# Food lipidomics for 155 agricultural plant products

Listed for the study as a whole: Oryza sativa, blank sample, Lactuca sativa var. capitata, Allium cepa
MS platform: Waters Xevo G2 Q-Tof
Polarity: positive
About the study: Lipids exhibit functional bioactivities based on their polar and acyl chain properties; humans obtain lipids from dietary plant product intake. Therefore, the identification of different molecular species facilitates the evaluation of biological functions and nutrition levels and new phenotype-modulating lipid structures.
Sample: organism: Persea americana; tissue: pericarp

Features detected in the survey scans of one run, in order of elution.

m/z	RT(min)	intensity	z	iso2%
318.1278	0.10	6.1e2	-	-
188.9574	0.13	1.7e3	-	-
170.1304	0.15	9.7e2	-	-
188.9597	0.16	1.6e3	-	-
139.0423	0.17	4.3e2	-	-
142.9369	0.18	4.3e2	-	-
114.0870	0.18	5.1e2	-	-
188.9567	0.19	1.6e3	1	107
228.1969	0.20	1.4e3	-	-
146.9806	0.21	9.4e2	-	-
147.9316	0.22	2.0e3	-	-
1172.3006	0.24	2.1e3	1	-
175.0577	0.24	1.5e3	-	-
570.2505	0.24	1.4e3	-	-
558.2561	0.24	1.2e3	-	-
1170.3002	0.24	5.7e2	-	-
123.0445	0.27	2.5e3	-	-
157.0499	0.27	2.3e3	-	-
328.1538	0.27	2.3e3	-	-
195.1216	0.27	2.1e3	-	-
151.0975	0.27	2.0e3	-	-
465.1049	0.27	1.8e3	-	-
209.0804	0.27	1.6e3	-	-
865.1928	0.27	1.5e3	-	-
147.0448	0.27	1.4e3	-	-
145.0491	0.27	1.4e3	-	-
597.1449	0.27	1.2e3	-	-
884.2381	0.27	1.2e3	-	-
147.0786	0.27	1.2e3	-	-
359.1499	0.27	1.2e3	-	-
130.0485	0.27	1.0e3	-	-
611.1665	0.27	9.8e2	-	-
127.0392	0.27	8.4e2	-	-
449.1054	0.31	2.7e3	-	-
477.2115	0.31	2.5e3	-	-
207.1391	0.31	2.5e3	-	-
191.1428	0.31	2.3e3	-	-
211.1692	0.31	2.1e3	-	-
209.1180	0.31	1.6e3	-	-
167.1072	0.31	1.2e3	-	-
295.1008	0.31	1.1e3	-	-
133.1014	0.31	9.2e2	-	-
163.0777	0.31	7.1e2	-	-
213.1844	0.31	6.9e2	-	-
169.0889	0.31	6.5e2	-	-
409.0922	0.33	2.6e3	-	-
283.1901	0.33	2.2e3	-	-
197.1182	0.33	1.4e3	-	-
357.1339	0.33	1.1e3	-	-
267.1590	0.33	8.8e2	-	-
251.1614	0.33	8.7e2	-	-
281.1746	0.33	7.6e2	-	-
193.1588	0.33	7.0e2	-	-
266.1433	0.33	6.5e2	-	-
147.1182	0.33	6.3e2	-	-
333.1325	0.35	2.0e3	-	-
219.1739	0.35	1.4e3	-	-
163.1335	0.35	1.0e3	-	-
219.1392	0.35	9.7e2	-	-
171.1013	0.35	6.1e2	-	-
257.1751	0.37	1.2e3	-	-
149.1339	0.37	8.2e2	-	-
151.1111	0.37	7.6e2	-	-
253.1430	0.37	6.6e2	-	-
144.9805	0.37	5.7e2	-	-
325.1983	0.38	2.0e3	-	-
287.2212	0.38	1.8e3	-	-
327.2167	0.38	1.6e3	-	-
353.2248	0.38	1.5e3	-	-
372.2776	0.38	9.6e2	-	-
237.1524	0.38	9.1e2	-	-
269.1768	0.38	8.6e2	-	-
311.0510	0.38	8.6e2	-	-
129.1002	0.38	7.1e2	-	-
292.2011	0.38	6.9e2	-	-
135.1172	0.38	6.7e2	-	-
117.0574	0.38	5.2e2	-	-
171.1481	0.38	2.6e3	-	-
155.1063	0.38	1.2e3	-	-
323.1839	0.38	7.8e2	-	-
347.1450	0.38	7.4e2	-	-
337.2397	0.39	2.2e3	-	-
335.2244	0.39	1.5e3	-	-
516.3158	0.39	1.2e3	-	-
338.2373	0.39	1.0e3	-	-
183.1381	0.39	7.5e2	-	-
313.2379	0.39	7.1e2	-	-
234.0821	0.39	6.4e2	-	-
221.1604	0.39	5.4e2	-	-
518.3271	0.39	4.9e2	-	-
320.2362	0.39	1.2e3	-	-
253.1796	0.39	9.7e2	-	-
286.2036	0.39	8.7e2	-	-
349.2009	0.39	7.2e2	-	-
503.3213	0.39	7.1e2	-	-
518.3327	0.39	6.6e2	-	-
345.2272	0.39	6.3e2	-	-
295.1527	0.39	6.3e2	-	-
251.1956	0.39	6.0e2	-	-
391.2876	0.39	4.9e2	-	-
